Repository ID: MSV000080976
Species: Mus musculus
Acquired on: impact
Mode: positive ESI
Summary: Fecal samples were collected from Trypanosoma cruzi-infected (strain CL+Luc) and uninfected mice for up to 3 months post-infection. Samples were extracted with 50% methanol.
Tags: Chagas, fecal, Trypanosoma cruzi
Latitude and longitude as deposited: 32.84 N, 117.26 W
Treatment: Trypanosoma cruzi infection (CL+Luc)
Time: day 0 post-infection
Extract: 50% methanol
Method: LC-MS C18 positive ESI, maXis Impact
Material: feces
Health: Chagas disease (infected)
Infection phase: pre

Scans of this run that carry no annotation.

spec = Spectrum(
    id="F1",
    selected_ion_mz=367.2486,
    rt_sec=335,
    ions=[(72.089, 5), (95.091, 5), (105.078, 5), (121.107, 5), (133.108, 11), (135.086, 5), (145.107, 7), (149.134, 5), (332.300, 5), (334.317, 21), (335.315, 5), (348.291, 7), (351.340, 5), (365.199, 6), (365.230, 20), (365.270, 20), (367.249, 100)]
)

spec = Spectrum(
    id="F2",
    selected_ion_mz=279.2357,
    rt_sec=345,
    ions=[(81.077, 24), (91.062, 20), (93.077, 27), (95.093, 41), (105.076, 29), (107.091, 33), (109.107, 31), (121.107, 20), (133.108, 23), (147.121, 20), (170.083, 19), (177.091, 30), (197.106, 19), (224.128, 25), (225.137, 100), (231.097, 22), (257.111, 26), (271.125, 22)]
)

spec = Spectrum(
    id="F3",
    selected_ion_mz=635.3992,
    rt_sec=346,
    ions=[(536.235, 3), (537.242, 1), (563.378, 22), (564.380, 7), (565.382, 1), (635.399, 100)]
)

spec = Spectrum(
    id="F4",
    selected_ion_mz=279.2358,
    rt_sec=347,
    ions=[(81.077, 23), (93.077, 20), (95.092, 26), (105.076, 21), (107.092, 37), (109.108, 21), (135.123, 25), (147.122, 28), (169.075, 24), (170.082, 21), (177.092, 27), (197.106, 20), (202.134, 25), (215.124, 31), (224.130, 100), (225.137, 59), (233.135, 40), (271.125, 20)]
)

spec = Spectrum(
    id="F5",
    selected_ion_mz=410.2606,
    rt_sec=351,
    ions=[(145.107, 37), (147.122, 19), (149.138, 15), (159.123, 16), (161.139, 18), (199.153, 22), (213.167, 16), (215.184, 28), (309.260, 100), (310.264, 20), (337.256, 32), (355.266, 95), (356.269, 25), (373.275, 14), (392.251, 44), (392.753, 28), (401.256, 50), (401.757, 25)]
)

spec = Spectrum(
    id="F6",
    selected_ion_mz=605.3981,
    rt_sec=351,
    ions=[(309.261, 31), (355.266, 45), (392.251, 51), (392.751, 33), (400.248, 47), (400.750, 24), (401.255, 98), (401.757, 52), (409.253, 100), (409.754, 49), (410.260, 67), (410.760, 36), (418.258, 45), (418.760, 22), (426.256, 32), (426.759, 19), (445.228, 40), (447.244, 26)]
)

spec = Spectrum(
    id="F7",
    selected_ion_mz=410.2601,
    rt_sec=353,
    ions=[(121.108, 22), (145.106, 64), (147.123, 46), (149.138, 25), (159.122, 28), (161.138, 33), (199.152, 34), (215.183, 32), (245.160, 22), (309.262, 100), (310.264, 20), (325.255, 32), (326.259, 20), (337.255, 21), (355.267, 100), (356.270, 32), (373.278, 27), (401.254, 26)]
)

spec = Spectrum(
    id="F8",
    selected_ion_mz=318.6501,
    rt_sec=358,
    ions=[(135.123, 9), (145.106, 23), (159.123, 16), (161.137, 12), (185.137, 12), (202.022, 16), (203.999, 12), (210.052, 14), (220.033, 13), (222.012, 31), (228.059, 9), (238.044, 24), (240.024, 9), (254.036, 13), (256.052, 32), (264.022, 26), (282.032, 100), (283.039, 14)]
)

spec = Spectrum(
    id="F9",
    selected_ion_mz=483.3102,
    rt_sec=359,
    ions=[(107.093, 3), (109.106, 3), (135.124, 5), (147.121, 3), (149.103, 6), (159.122, 3), (203.060, 3), (209.119, 4), (317.182, 3), (333.239, 7), (335.195, 14), (353.201, 10), (435.248, 6), (465.262, 3), (467.208, 5), (478.212, 4), (481.287, 8), (483.310, 100)]
)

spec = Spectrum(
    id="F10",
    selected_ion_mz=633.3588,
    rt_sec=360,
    ions=[(85.037, 11), (119.093, 6), (130.056, 13), (131.078, 6), (144.105, 7), (145.107, 7), (159.120, 6), (161.135, 6), (411.256, 10), (497.299, 7), (515.305, 5), (536.182, 6), (536.237, 63), (537.240, 15), (554.248, 6), (563.378, 69), (564.380, 13), (633.359, 100)]
)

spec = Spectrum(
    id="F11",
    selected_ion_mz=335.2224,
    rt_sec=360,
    ions=[(81.077, 11), (95.092, 8), (107.093, 6), (109.110, 6), (121.107, 7), (123.087, 6), (131.090, 5), (133.108, 7), (135.123, 6), (147.123, 5), (151.082, 100), (152.084, 11), (177.132, 5), (191.110, 18), (203.113, 4), (241.079, 5), (333.241, 5), (335.223, 31)]
)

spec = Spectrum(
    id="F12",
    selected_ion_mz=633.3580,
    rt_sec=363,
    ions=[(85.036, 8), (95.093, 3), (105.078, 2), (117.076, 3), (122.033, 5), (130.056, 3), (130.092, 10), (131.092, 4), (144.107, 8), (145.107, 4), (159.121, 3), (164.044, 5), (183.069, 3), (274.115, 4), (411.255, 7), (536.237, 10), (563.378, 7), (633.358, 100)]
)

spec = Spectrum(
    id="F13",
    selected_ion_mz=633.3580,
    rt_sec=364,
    ions=[(85.036, 13), (105.077, 4), (122.033, 5), (130.092, 14), (131.091, 4), (144.107, 13), (145.107, 4), (147.123, 4), (164.042, 3), (183.070, 4), (243.149, 3), (274.114, 6), (411.257, 8), (456.314, 3), (504.316, 3), (536.239, 13), (563.376, 7), (633.359, 100)]
)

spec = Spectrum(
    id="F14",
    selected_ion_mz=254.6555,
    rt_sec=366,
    ions=[(91.060, 53), (93.076, 53), (95.093, 51), (105.076, 57), (107.092, 72), (109.108, 43), (119.092, 42), (133.107, 53), (143.061, 42), (147.123, 47), (150.068, 42), (170.084, 80), (177.091, 49), (197.106, 50), (203.064, 47), (207.059, 47), (217.080, 63), (225.137, 100)]
)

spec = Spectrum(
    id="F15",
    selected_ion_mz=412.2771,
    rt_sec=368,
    ions=[(107.092, 9), (109.109, 10), (119.092, 11), (121.107, 12), (133.107, 11), (135.123, 17), (147.123, 14), (149.138, 14), (161.138, 13), (175.153, 12), (201.169, 9), (215.184, 18), (247.174, 17), (261.189, 11), (275.204, 9), (355.268, 13), (357.283, 100), (358.285, 24)]
)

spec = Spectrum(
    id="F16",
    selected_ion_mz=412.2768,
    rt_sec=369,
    ions=[(107.092, 9), (109.108, 8), (119.091, 9), (121.107, 9), (133.107, 13), (135.123, 15), (147.122, 17), (149.138, 13), (159.122, 8), (161.139, 16), (175.153, 8), (215.185, 17), (221.158, 8), (247.174, 13), (275.206, 11), (355.267, 11), (357.283, 100), (358.287, 21)]
)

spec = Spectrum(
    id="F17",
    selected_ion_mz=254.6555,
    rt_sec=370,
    ions=[(93.077, 54), (95.092, 67), (105.076, 49), (107.092, 82), (109.107, 50), (121.107, 42), (133.107, 63), (147.122, 72), (161.139, 51), (170.083, 55), (177.091, 48), (189.050, 51), (203.066, 54), (207.059, 59), (217.079, 100), (224.129, 51), (225.136, 58), (231.093, 48)]
)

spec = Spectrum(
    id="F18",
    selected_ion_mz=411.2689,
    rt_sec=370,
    ions=[(107.092, 13), (121.107, 16), (133.107, 16), (135.123, 20), (147.123, 20), (149.139, 18), (161.138, 17), (163.153, 11), (175.154, 12), (195.144, 12), (215.184, 18), (243.216, 15), (261.188, 12), (275.206, 11), (337.256, 17), (355.267, 27), (357.282, 100), (358.285, 18)]
)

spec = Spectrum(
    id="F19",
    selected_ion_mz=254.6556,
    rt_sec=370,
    ions=[(93.077, 62), (95.092, 70), (105.077, 64), (107.092, 89), (109.109, 55), (133.107, 53), (145.107, 48), (147.122, 55), (161.138, 53), (170.084, 69), (175.034, 49), (189.048, 49), (193.044, 50), (203.064, 73), (207.059, 78), (217.080, 100), (224.130, 66), (225.137, 81)]
)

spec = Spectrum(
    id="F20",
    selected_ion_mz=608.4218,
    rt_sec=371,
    ions=[(355.269, 7), (357.282, 100), (358.285, 25), (359.286, 5), (401.255, 10), (402.262, 10), (410.261, 16), (410.762, 11), (411.268, 10), (429.235, 13), (431.250, 11), (447.244, 51), (448.247, 13), (449.259, 27), (450.265, 8), (465.256, 20), (467.270, 14), (468.272, 5)]
)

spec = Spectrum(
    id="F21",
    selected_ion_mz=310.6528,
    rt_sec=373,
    ions=[(105.076, 12), (107.092, 9), (123.050, 10), (133.107, 8), (145.106, 12), (147.122, 8), (159.122, 9), (186.027, 9), (204.035, 12), (220.031, 16), (222.047, 16), (230.018, 16), (238.042, 35), (240.059, 29), (248.025, 33), (266.037, 100), (267.040, 9), (284.050, 15)]
)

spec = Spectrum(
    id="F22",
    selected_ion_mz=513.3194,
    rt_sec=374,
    ions=[(243.101, 3), (357.281, 2), (371.186, 3), (415.285, 2), (431.251, 3), (447.243, 6), (449.258, 8), (465.257, 4), (467.268, 4), (495.310, 2), (510.287, 3), (511.304, 67), (513.321, 100)]
)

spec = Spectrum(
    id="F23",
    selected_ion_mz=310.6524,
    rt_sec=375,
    ions=[(105.077, 9), (119.092, 9), (123.049, 15), (145.108, 15), (147.122, 10), (159.122, 8), (186.027, 10), (202.023, 20), (204.037, 10), (220.032, 31), (222.048, 25), (230.017, 17), (238.043, 42), (239.184, 12), (240.059, 32), (248.026, 51), (266.037, 100), (284.047, 11)]
)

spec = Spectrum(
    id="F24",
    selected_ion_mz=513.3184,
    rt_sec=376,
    ions=[(329.173, 2), (371.181, 4), (415.286, 2), (431.251, 3), (447.245, 6), (449.259, 9), (465.258, 3), (467.265, 4), (493.299, 3), (510.293, 3), (511.305, 77), (513.320, 100)]
)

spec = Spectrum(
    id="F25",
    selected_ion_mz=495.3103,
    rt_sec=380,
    ions=[(121.108, 2), (165.097, 11), (184.079, 6), (205.128, 3), (327.194, 6), (333.243, 5), (353.202, 4), (355.190, 3), (367.221, 4), (385.229, 4), (411.251, 6), (449.258, 4), (461.293, 10), (461.793, 4), (467.266, 3), (477.306, 2), (493.301, 4), (495.308, 100)]
)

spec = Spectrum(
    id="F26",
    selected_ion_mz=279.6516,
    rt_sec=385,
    ions=[(81.077, 19), (95.092, 16), (104.113, 46), (112.998, 13), (118.928, 14), (125.005, 28), (131.008, 24), (135.124, 14), (136.936, 28), (149.018, 20), (154.948, 34), (172.957, 20), (180.962, 19), (184.079, 100), (190.967, 17), (198.970, 18), (216.981, 20), (225.135, 33)]
)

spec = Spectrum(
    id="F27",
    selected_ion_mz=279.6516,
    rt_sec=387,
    ions=[(81.078, 28), (86.105, 24), (95.092, 21), (104.112, 59), (105.077, 25), (107.091, 29), (112.999, 31), (125.005, 23), (131.007, 28), (133.108, 21), (136.937, 28), (154.947, 25), (172.957, 24), (184.079, 100), (190.967, 38), (198.975, 40), (225.136, 37), (228.985, 22)]
)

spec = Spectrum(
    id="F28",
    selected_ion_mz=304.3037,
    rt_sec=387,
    ions=[(91.032, 5), (91.062, 100), (92.066, 5), (93.079, 8), (109.108, 5), (131.008, 5), (133.040, 4), (149.018, 7), (159.120, 6), (161.134, 5), (167.032, 6), (170.969, 5), (198.110, 4), (212.197, 6), (212.242, 100), (213.244, 12), (271.126, 5), (304.304, 94)]
)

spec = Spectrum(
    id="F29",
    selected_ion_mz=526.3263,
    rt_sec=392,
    ions=[(81.077, 2), (126.031, 3), (131.076, 8), (147.123, 2), (165.096, 13), (166.099, 2), (172.082, 2), (201.102, 4), (226.113, 2), (230.121, 6), (259.140, 4), (335.212, 4), (490.316, 39), (490.814, 18), (491.315, 4), (511.305, 3), (523.330, 5), (526.325, 100)]
)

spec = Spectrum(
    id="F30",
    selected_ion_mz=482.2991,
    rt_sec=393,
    ions=[(107.093, 4), (121.107, 4), (131.076, 8), (147.122, 5), (149.103, 9), (189.131, 9), (207.108, 5), (259.144, 5), (308.300, 13), (435.248, 4), (437.269, 6), (446.292, 26), (446.788, 16), (463.288, 5), (465.306, 4), (479.276, 11), (480.284, 8), (482.299, 100)]
)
